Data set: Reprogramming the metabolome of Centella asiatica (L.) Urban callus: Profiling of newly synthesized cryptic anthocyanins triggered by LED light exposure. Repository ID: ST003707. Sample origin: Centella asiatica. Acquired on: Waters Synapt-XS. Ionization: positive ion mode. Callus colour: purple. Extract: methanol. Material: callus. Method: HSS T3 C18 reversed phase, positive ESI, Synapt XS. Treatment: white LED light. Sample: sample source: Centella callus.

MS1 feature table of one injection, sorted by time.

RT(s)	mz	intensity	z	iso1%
160	314.097	4.0e2	-	-
160	425.106	3.7e2	-	-
160	937.285	3.6e2	1	50
160	214.059	3.4e2	-	-
160	209.112	2.2e2	-	-
160	538.184	3.5e2	1	36
160	755.283	2.5e2	-	-
160	574.218	2.3e2	-	-
160	507.171	2.2e2	-	-
160	608.719	5.6e2	-	-
160	259.102	5.4e2	-	-
160	340.101	2.9e2	-	-
160	461.216	2.4e2	-	-
161	334.084	5.3e2	-	-
161	384.180	4.3e2	-	-
161	233.072	3.0e2	-	-
161	291.112	2.5e2	-	-
161	426.229	2.5e2	-	-
161	208.070	2.4e2	-	-
161	454.245	2.3e2	-	-
161	321.087	4.4e2	-	-
161	470.135	2.9e2	-	-
161	469.142	2.3e2	-	-
161	251.171	2.3e2	-	-
161	928.307	3.5e2	-	-
161	189.060	3.1e2	-	-
161	178.064	6.1e2	-	-
162	250.082	6.8e2	-	-
162	312.183	3.1e2	-	-
162	936.298	6.2e2	-	-
162	444.115	3.6e2	-	-
163	936.262	7.0e2	-	-
163	393.113	2.3e2	-	-
163	166.102	3.5e2	-	-
164	266.107	3.0e2	-	-
164	389.075	2.9e2	-	-
164	642.143	2.4e2	-	-
164	389.065	3.5e2	-	-
165	208.073	3.2e2	-	-
165	340.181	3.4e2	-	-
165	242.205	6.2e2	-	-
165	224.149	2.8e2	-	-
166	907.312	3.3e2	-	-
166	525.181	2.4e2	-	-
166	276.194	2.3e2	-	-
166	187.554	2.8e2	-	-
166	335.087	2.2e2	-	-
167	203.156	3.9e2	-	-
167	242.203	3.7e2	-	-
167	280.117	2.2e2	-	-
168	166.099	3.9e2	-	-
168	208.070	3.6e2	-	-
169	325.177	2.4e2	-	-
169	611.223	5.3e2	-	-
169	224.151	2.3e2	-	-
170	357.186	2.8e2	-	-
170	340.187	2.1e2	-	-
170	158.973	2.3e2	-	-
170	213.059	2.3e2	-	-
170	314.098	2.3e2	-	-
170	907.321	2.1e2	-	-
171	290.111	2.6e2	-	-
172	318.109	7.2e2	1	23
172	280.117	3.2e2	-	-
172	247.147	4.5e2	-	-
172	335.080	2.4e2	-	-
172	170.093	3.0e2	-	-
173	389.070	2.9e2	-	-
173	354.311	2.2e2	-	-
173	385.250	7.0e2	-	-
173	611.228	4.3e2	-	-
173	208.072	3.0e2	-	-
174	170.096	2.1e2	-	-
174	280.112	2.9e2	-	-
174	611.209	2.6e2	-	-
176	208.068	2.6e2	-	-
176	543.216	2.2e2	-	-
176	290.110	2.5e2	-	-
176	611.228	2.8e2	1	41
177	479.146	2.6e2	-	-
177	655.260	2.2e2	-	-
178	361.134	5.3e2	-	-
178	321.141	3.8e2	-	-
178	383.085	2.7e2	-	-
179	361.106	3.6e2	1	21
179	166.097	2.4e2	-	-
179	195.136	2.3e2	-	-
179	383.092	2.2e2	-	-
179	158.972	3.2e2	-	-
179	611.222	2.1e2	-	-
180	385.252	2.2e2	-	-
180	655.248	2.4e2	-	-
180	187.142	2.2e2	-	-
180	208.070	2.5e2	-	-
180	479.136	2.3e2	-	-
180	321.143	2.7e2	-	-
181	314.153	2.4e2	-	-
181	611.237	2.2e2	-	-
183	200.005	3.7e2	-	-
183	224.146	3.5e2	-	-
